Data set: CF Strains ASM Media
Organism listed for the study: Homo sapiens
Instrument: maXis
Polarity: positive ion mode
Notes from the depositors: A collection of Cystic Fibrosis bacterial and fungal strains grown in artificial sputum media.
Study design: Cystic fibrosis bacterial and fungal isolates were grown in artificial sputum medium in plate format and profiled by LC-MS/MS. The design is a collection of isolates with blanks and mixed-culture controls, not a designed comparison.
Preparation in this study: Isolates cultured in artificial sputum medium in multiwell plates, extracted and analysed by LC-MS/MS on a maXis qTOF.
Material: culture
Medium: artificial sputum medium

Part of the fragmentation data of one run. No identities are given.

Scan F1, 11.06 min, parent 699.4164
(79.055,7)
(145.084,6)
(149.130,7)
(166.094,9)
(175.137,7)
(206.160,7)
(218.113,8)
(233.224,6)
(249.205,7)
(257.801,10)
(311.306,16)
(402.001,6)
(408.318,6)
(418.251,7)
(432.238,7)
(445.274,6)
(460.332,6)
(465.434,7)
(490.953,6)
(526.366,6)
(575.456,6)
(577.542,8)
(583.394,7)
(591.358,7)
(592.499,7)
(597.348,7)
(601.119,8)
(605.548,6)
(612.415,7)
(645.365,8)
(655.472,6)
(695.513,6)
(695.628,6)
(696.467,9)
(697.853,8)
(699.414,100)

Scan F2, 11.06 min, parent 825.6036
(116.074,16)
(150.056,14)
(164.005,15)
(214.992,18)
(283.122,26)
(286.273,17)
(288.157,17)
(304.152,19)
(307.171,15)
(323.156,25)
(332.149,41)
(334.165,100)
(335.037,14)
(335.966,16)
(337.129,16)
(352.176,54)
(353.173,17)
(353.361,15)
(355.144,19)
(368.184,15)
(379.158,15)
(387.196,20)
(465.387,15)
(477.332,15)
(477.340,15)
(486.374,18)
(541.121,15)
(676.623,15)
(697.485,15)
(768.538,18)
(770.559,34)
(772.732,15)
(821.549,17)
(822.539,18)
(823.563,24)
(825.605,45)

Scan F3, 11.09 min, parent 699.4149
(101.072,15)
(125.094,13)
(163.034,10)
(182.051,12)
(185.130,14)
(193.084,10)
(206.899,11)
(214.071,10)
(228.230,12)
(247.203,10)
(254.077,15)
(265.270,13)
(266.166,14)
(275.152,11)
(281.000,12)
(301.293,10)
(303.260,13)
(310.303,11)
(311.290,22)
(417.243,11)
(423.238,11)
(423.336,11)
(443.375,10)
(499.441,11)
(521.356,10)
(537.515,11)
(578.521,10)
(594.513,11)
(600.524,11)
(645.484,10)
(654.561,12)
(696.521,11)
(696.637,11)
(696.739,12)
(697.642,9)
(699.413,100)

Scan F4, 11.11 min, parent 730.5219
(179.118,6)
(183.064,6)
(184.072,13)
(188.985,8)
(197.124,6)
(207.137,7)
(230.113,9)
(230.204,6)
(239.086,18)
(248.129,11)
(258.112,9)
(262.147,7)
(264.272,6)
(281.176,6)
(294.134,50)
(295.139,17)
(299.100,6)
(312.142,24)
(312.183,9)
(322.305,6)
(363.992,7)
(390.246,6)
(391.280,25)
(418.304,6)
(477.322,33)
(478.322,9)
(480.332,8)
(551.509,6)
(588.430,6)
(589.459,7)
(591.528,8)
(618.386,7)
(653.488,6)
(674.458,6)
(727.609,6)
(730.522,100)

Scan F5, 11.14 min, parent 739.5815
(120.965,17)
(184.072,9)
(185.075,9)
(190.159,9)
(194.088,9)
(214.119,10)
(233.079,10)
(239.086,22)
(240.108,10)
(244.130,12)
(251.093,18)
(252.097,9)
(263.200,9)
(269.108,27)
(288.126,30)
(290.157,10)
(306.134,19)
(308.148,100)
(309.149,10)
(349.174,9)
(358.951,10)
(409.273,14)
(521.398,14)
(568.324,16)
(572.405,10)
(575.503,9)
(611.397,9)
(630.394,10)
(631.398,12)
(639.396,12)
(684.520,13)
(699.408,13)
(701.426,14)
(702.426,10)
(736.455,37)
(737.503,11)

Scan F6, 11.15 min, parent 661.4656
(101.056,9)
(117.091,7)
(129.054,8)
(132.972,9)
(153.095,8)
(154.089,8)
(165.163,13)
(175.134,9)
(177.131,7)
(205.102,7)
(207.065,10)
(208.142,8)
(223.138,8)
(226.144,7)
(234.193,9)
(249.183,8)
(273.165,7)
(277.178,16)
(282.275,13)
(295.190,12)
(307.246,8)
(308.151,11)
(313.196,13)
(391.256,8)
(403.285,8)
(422.208,8)
(464.316,9)
(477.322,24)
(490.311,15)
(495.272,8)
(507.318,9)
(549.347,11)
(550.347,10)
(658.507,18)
(659.577,9)
(661.464,100)

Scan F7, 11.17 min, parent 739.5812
(98.091,5)
(129.058,6)
(184.082,9)
(185.074,9)
(187.080,5)
(221.076,7)
(234.146,8)
(239.093,7)
(244.130,10)
(251.091,7)
(262.142,6)
(265.110,7)
(269.101,17)
(279.144,5)
(288.126,18)
(290.139,16)
(298.165,5)
(306.136,14)
(308.147,100)
(309.150,21)
(309.184,6)
(313.129,5)
(324.142,6)
(326.160,14)
(381.223,5)
(438.285,8)
(542.407,5)
(570.381,5)
(579.516,5)
(627.426,7)
(630.400,9)
(677.487,5)
(683.501,6)
(684.515,16)
(736.463,7)
(737.489,6)

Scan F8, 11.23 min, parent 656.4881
(178.170,12)
(188.095,13)
(198.917,14)
(208.133,29)
(212.948,15)
(219.133,12)
(221.091,13)
(225.081,16)
(234.193,13)
(239.095,15)
(243.933,11)
(249.079,22)
(268.184,18)
(279.227,11)
(283.137,13)
(295.189,12)
(306.248,12)
(313.171,14)
(324.655,16)
(337.228,18)
(352.267,23)
(352.316,12)
(355.217,19)
(414.483,12)
(417.301,13)
(457.266,13)
(467.345,12)
(477.314,22)
(478.322,25)
(485.362,16)
(544.361,39)
(549.346,16)
(586.423,12)
(591.589,12)
(654.978,12)
(656.483,100)

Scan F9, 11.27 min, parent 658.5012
(109.100,18)
(117.098,18)
(125.099,18)
(167.105,17)
(179.071,16)
(190.947,16)
(191.101,21)
(193.134,16)
(195.073,18)
(205.079,18)
(206.157,18)
(225.075,22)
(271.115,16)
(274.118,15)
(282.274,16)
(290.174,16)
(297.204,22)
(306.140,24)
(306.248,16)
(374.231,16)
(419.203,15)
(432.234,24)
(434.245,23)
(455.979,19)
(477.321,22)
(489.276,16)
(542.444,16)
(544.360,30)
(545.366,25)
(549.387,31)
(619.366,18)
(654.027,16)
(655.495,21)
(655.548,21)
(656.485,100)
(658.501,64)

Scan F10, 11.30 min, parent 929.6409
(117.090,24)
(254.831,10)
(270.970,10)
(277.912,12)
(302.177,10)
(332.150,9)
(332.999,12)
(335.055,7)
(358.163,12)
(369.898,10)
(377.155,9)
(382.762,8)
(445.218,10)
(494.796,11)
(520.330,7)
(537.173,8)
(564.369,8)
(580.362,10)
(583.431,8)
(684.509,8)
(728.372,11)
(736.550,7)
(745.550,8)
(746.548,8)
(759.585,11)
(782.975,9)
(847.635,9)
(849.660,24)
(850.612,7)
(851.627,8)
(868.603,9)
(869.614,32)
(870.628,9)
(870.673,13)
(873.438,9)
(929.641,100)

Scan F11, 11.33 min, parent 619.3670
(93.071,17)
(127.981,20)
(264.267,72)
(264.303,22)
(265.275,17)
(268.255,16)
(269.814,19)
(281.265,20)
(295.169,20)
(331.948,35)
(337.297,17)
(344.066,18)
(353.948,17)
(375.243,16)
(380.235,19)
(413.980,18)
(418.983,17)
(436.974,16)
(445.303,19)
(453.254,17)
(455.975,16)
(456.009,18)
(476.030,21)
(493.400,17)
(540.005,36)
(555.203,17)
(558.028,21)
(561.375,22)
(561.417,17)
(566.728,21)
(573.368,17)
(574.364,16)
(603.528,18)
(604.603,25)
(617.417,18)
(619.367,100)

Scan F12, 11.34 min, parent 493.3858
(62.890,4)
(90.973,3)
(92.119,3)
(107.977,3)
(139.001,3)
(157.011,3)
(184.976,3)
(213.894,3)
(221.055,3)
(223.134,3)
(231.037,3)
(269.137,38)
(270.138,7)
(271.068,3)
(290.173,3)
(301.804,3)
(306.154,3)
(308.802,3)
(320.794,3)
(322.220,3)
(331.937,3)
(336.793,5)
(337.224,3)
(339.022,3)
(348.861,3)
(379.367,3)
(380.300,3)
(381.259,100)
(382.266,26)
(383.265,9)
(385.275,3)
(407.334,4)
(421.771,3)
(437.235,3)
(475.276,3)
(493.385,95)

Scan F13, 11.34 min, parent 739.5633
(117.078,12)
(132.088,11)
(193.126,9)
(197.127,12)
(233.084,10)
(245.133,9)
(251.092,19)
(262.145,22)
(280.157,25)
(290.137,23)
(290.187,13)
(302.214,13)
(308.147,100)
(309.150,31)
(311.123,13)
(318.136,9)
(318.189,9)
(325.887,11)
(391.275,20)
(392.279,12)
(394.301,12)
(500.388,10)
(550.402,12)
(572.402,11)
(575.427,94)
(576.427,39)
(577.426,23)
(597.480,9)
(626.415,10)
(627.438,9)
(630.399,21)
(632.417,11)
(641.461,9)
(689.480,9)
(737.539,14)
(739.557,92)

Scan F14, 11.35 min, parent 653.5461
(59.037,8)
(115.072,8)
(119.083,8)
(121.061,8)
(135.047,9)
(137.064,10)
(190.127,9)
(192.139,22)
(193.098,8)
(202.084,8)
(207.062,16)
(218.120,14)
(220.095,16)
(225.077,30)
(236.130,16)
(243.087,10)
(246.107,13)
(258.110,11)
(262.108,42)
(264.123,100)
(264.267,40)
(265.128,18)
(265.275,10)
(280.116,39)
(282.134,12)
(282.277,16)
(295.196,8)
(370.234,8)
(414.230,8)
(432.237,22)
(482.379,8)
(512.677,8)
(526.360,9)
(544.360,67)
(545.361,20)
(546.374,22)

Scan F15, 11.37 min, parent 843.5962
(87.045,31)
(117.097,16)
(124.089,17)
(125.105,13)
(145.084,13)
(157.121,12)
(221.200,13)
(235.136,14)
(245.144,14)
(261.168,12)
(267.916,13)
(287.187,13)
(311.161,12)
(315.199,13)
(323.169,13)
(341.059,13)
(408.698,12)
(412.267,15)
(453.168,13)
(475.279,12)
(486.793,13)
(525.301,18)
(533.337,15)
(603.458,12)
(603.731,16)
(649.487,12)
(723.642,13)
(731.443,11)
(761.603,21)
(762.603,14)
(782.585,13)
(783.587,32)
(784.594,20)
(840.573,20)
(840.639,12)
(843.599,100)

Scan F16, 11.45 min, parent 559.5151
(49.928,17)
(87.045,18)
(107.965,26)
(115.965,18)
(119.013,13)
(192.171,13)
(218.921,17)
(244.992,15)
(310.317,16)
(338.149,14)
(370.299,13)
(412.401,15)
(419.776,20)
(432.939,14)
(449.282,47)
(450.291,13)
(457.276,24)
(467.756,21)
(470.391,20)
(493.386,15)
(503.282,12)
(515.317,25)
(515.390,15)
(515.422,17)
(516.343,12)
(519.274,17)
(520.466,21)
(522.959,12)
(542.549,16)
(544.496,15)
(556.590,13)
(557.078,12)
(557.359,14)
(557.429,20)
(557.475,14)
(559.511,100)

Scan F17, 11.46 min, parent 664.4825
(97.064,10)
(135.119,14)
(164.081,11)
(179.068,11)
(181.083,10)
(202.953,12)
(209.081,11)
(225.076,29)
(226.079,21)
(227.090,29)
(264.268,12)
(265.265,15)
(278.278,10)
(304.376,11)
(311.291,18)
(351.223,13)
(377.191,16)
(439.192,24)
(478.285,10)
(489.319,11)
(495.301,11)
(506.380,14)
(532.453,11)
(536.414,11)
(549.336,26)
(549.385,12)
(550.335,11)
(551.342,23)
(603.458,27)
(604.462,14)
(607.387,22)
(611.574,13)
(661.288,11)
(661.465,100)
(662.473,40)
(664.482,26)

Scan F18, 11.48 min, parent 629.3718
(133.980,4)
(162.998,5)
(175.132,6)
(200.952,4)
(221.082,4)
(239.099,5)
(242.281,4)
(255.155,4)
(280.114,5)
(285.207,5)
(290.285,6)
(300.004,5)
(317.211,7)
(319.219,6)
(329.151,6)
(371.100,4)
(374.947,4)
(386.196,4)
(428.814,4)
(431.394,6)
(440.208,4)
(443.991,6)
(487.308,5)
(495.013,4)
(499.295,4)
(553.341,5)
(554.379,4)
(558.487,6)
(585.412,5)
(587.405,5)
(592.513,5)
(592.997,7)
(626.336,5)
(627.521,6)
(629.372,100)

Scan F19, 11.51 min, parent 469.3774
(133.086,76)
(159.113,88)
(177.073,55)
(195.120,61)
(215.972,61)
(216.139,79)
(226.144,90)
(260.149,61)
(263.200,100)
(287.172,88)
(295.231,46)
(325.805,73)
(353.279,67)
(366.960,84)
(367.250,72)
(425.314,79)
(469.378,54)

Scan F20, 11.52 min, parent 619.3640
(82.064,29)
(109.102,36)
(117.958,28)
(124.076,29)
(137.018,28)
(216.920,26)
(250.915,26)
(253.114,28)
(264.271,100)
(265.275,35)
(269.262,24)
(283.883,34)
(310.924,24)
(316.246,34)
(322.213,26)
(341.189,30)
(361.263,28)
(377.225,27)
(384.039,35)
(397.370,29)
(413.989,25)
(471.319,27)
(475.025,33)
(477.996,57)
(478.997,28)
(515.314,28)
(558.037,24)
(560.396,25)
(562.426,31)
(567.709,36)
(573.366,26)
(605.606,30)
(616.534,25)
(617.384,28)
(617.596,32)
(619.368,96)

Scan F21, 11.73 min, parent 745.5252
(97.105,16)
(111.119,15)
(184.075,26)
(207.141,13)
(209.118,11)
(229.137,10)
(236.214,9)
(247.243,10)
(264.162,10)
(264.266,19)
(265.258,16)
(267.263,12)
(285.096,9)
(306.207,11)
(307.200,11)
(309.201,12)
(390.301,12)
(475.306,14)
(478.318,10)
(530.367,11)
(544.394,10)
(546.506,13)
(603.541,16)
(604.538,30)
(605.564,12)
(606.543,15)
(607.546,14)
(633.387,12)
(633.494,15)
(670.405,9)
(684.504,10)
(685.492,11)
(686.143,11)
(743.534,15)
(743.596,10)
(745.520,100)

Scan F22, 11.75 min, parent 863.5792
(161.095,9)
(261.175,10)
(265.109,16)
(274.265,8)
(275.089,10)
(279.182,13)
(291.091,8)
(292.096,11)
(293.099,9)
(299.291,11)
(303.217,9)
(311.000,9)
(311.112,10)
(312.115,14)
(359.232,9)
(425.222,9)
(427.221,8)
(447.317,11)
(474.278,13)
(496.290,7)
(551.498,8)
(555.421,10)
(575.429,10)
(576.331,8)
(690.439,11)
(691.428,10)
(692.436,13)
(729.450,8)
(749.428,9)
(752.462,9)
(797.003,8)
(832.779,7)
(861.570,19)
(861.624,24)
(861.679,7)
(863.579,100)

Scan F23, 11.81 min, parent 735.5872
(111.119,12)
(119.064,16)
(167.138,13)
(184.073,40)
(193.953,15)
(224.265,12)
(271.164,10)
(279.139,20)
(280.116,10)
(284.101,12)
(284.181,12)
(297.144,13)
(304.130,21)
(326.164,11)
(339.297,12)
(364.171,10)
(391.259,100)
(392.262,44)
(393.266,12)
(399.271,11)
(409.270,28)
(427.276,10)
(493.401,21)
(521.396,37)
(522.405,12)
(550.507,11)
(554.469,11)
(565.348,14)
(592.533,11)
(604.423,10)
(623.463,14)
(651.533,18)
(689.482,11)
(703.510,12)
(728.707,13)
(735.584,25)

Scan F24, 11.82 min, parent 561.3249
(104.999,12)
(158.961,6)
(183.067,6)
(194.119,6)
(216.917,9)
(221.139,10)
(242.287,14)
(258.117,10)
(279.160,9)
(310.307,8)
(311.794,11)
(316.391,12)
(327.347,8)
(352.357,8)
(406.329,9)
(408.298,8)
(427.317,7)
(440.856,12)
(457.286,20)
(460.239,8)
(470.379,8)
(502.436,9)
(513.340,6)
(515.312,14)
(517.379,11)
(521.370,6)
(537.446,12)
(552.659,6)
(558.365,7)
(558.506,6)
(558.565,10)
(559.380,54)
(559.431,9)
(559.517,33)
(561.324,100)

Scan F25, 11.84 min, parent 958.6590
(87.043,10)
(96.042,12)
(114.099,8)
(194.244,11)
(203.123,9)
(213.162,12)
(229.746,9)
(243.936,9)
(261.112,10)
(291.235,8)
(322.149,8)
(342.174,8)
(344.177,11)
(353.141,8)
(355.243,8)
(362.190,10)
(377.268,8)
(395.119,10)
(404.192,11)
(406.179,7)
(406.192,15)
(414.876,10)
(536.332,8)
(574.369,9)
(591.367,8)
(613.586,8)
(705.498,10)
(731.435,11)
(748.577,8)
(874.591,10)
(896.674,10)
(898.646,8)
(903.611,9)
(954.692,9)
(956.645,12)
(958.656,100)

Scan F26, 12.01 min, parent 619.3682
(109.102,39)
(123.077,31)
(204.983,37)
(218.921,31)
(264.272,26)
(282.285,65)
(287.947,33)
(289.937,24)
(290.926,30)
(310.185,23)
(311.945,29)
(312.989,28)
(338.372,26)
(363.663,23)
(398.973,43)
(412.277,28)
(415.176,24)
(423.234,28)
(429.366,23)
(443.201,27)
(455.984,61)
(475.996,28)
(528.370,23)
(540.007,24)
(549.314,33)
(558.026,78)
(560.505,38)
(573.331,34)
(577.012,42)
(613.680,24)
(616.585,28)
(617.236,27)
(617.394,25)
(617.443,24)
(617.552,24)
(619.369,100)

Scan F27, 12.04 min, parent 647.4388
(81.054,13)
(94.070,11)
(117.090,16)
(185.206,15)
(217.773,8)
(227.205,9)
(242.284,14)
(262.260,9)
(264.269,100)
(265.271,12)
(280.255,10)
(282.283,19)
(283.269,15)
(309.168,8)
(347.031,15)
(357.169,11)
(371.235,8)
(447.301,20)
(456.248,11)
(479.273,9)
(534.351,9)
(535.321,11)
(545.375,12)
(560.591,10)
(576.497,22)
(585.548,10)
(587.522,11)
(601.637,10)
(608.433,12)
(609.434,9)
(614.617,11)
(632.647,9)
(644.406,9)
(645.229,12)
(645.414,11)
(647.432,51)

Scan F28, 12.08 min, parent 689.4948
(89.059,10)
(111.119,15)
(186.993,10)
(191.070,14)
(211.106,13)
(216.916,8)
(241.069,10)
(323.223,8)
(345.206,9)
(354.221,9)
(371.237,8)
(393.926,10)
(399.231,10)
(403.240,9)
(406.260,10)
(409.990,13)
(435.188,8)
(448.256,10)
(465.253,9)
(467.254,10)
(470.365,8)
(473.323,12)
(503.309,9)
(503.358,9)
(535.341,8)
(538.585,11)
(571.171,10)
(572.017,9)
(577.379,22)
(577.832,8)
(578.372,13)
(682.420,9)
(685.446,9)
(686.503,11)
(687.534,9)
(689.495,100)

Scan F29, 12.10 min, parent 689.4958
(163.148,5)
(193.046,7)
(215.163,6)
(221.117,5)
(241.054,6)
(242.284,6)
(247.113,5)
(272.967,5)
(283.324,5)
(326.196,5)
(334.259,6)
(353.129,5)
(368.355,5)
(385.337,7)
(413.265,6)
(465.243,9)
(465.280,5)
(510.353,7)
(515.390,5)
(538.423,5)
(538.571,5)
(561.493,5)
(577.369,34)
(578.375,7)
(579.386,6)
(579.889,5)
(580.406,5)
(591.405,6)
(618.015,6)
(620.484,6)
(630.491,5)
(631.475,6)
(672.585,6)
(681.051,8)
(682.234,5)
(689.498,100)

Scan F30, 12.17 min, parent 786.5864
(118.090,16)
(146.983,14)
(184.079,27)
(195.037,14)
(261.170,14)
(266.144,13)
(280.098,17)
(281.898,14)
(322.221,14)
(326.312,12)
(328.197,19)
(347.198,15)
(348.185,22)
(358.237,14)
(372.235,13)
(429.285,13)
(449.859,13)
(449.910,14)
(450.091,14)
(465.161,13)
(486.384,18)
(487.266,17)
(489.405,16)
(493.367,18)
(506.298,14)
(548.411,17)
(598.472,14)
(599.495,15)
(649.528,14)
(672.490,16)
(675.475,14)
(678.446,18)
(724.504,14)
(783.577,14)
(784.567,43)
(786.585,100)
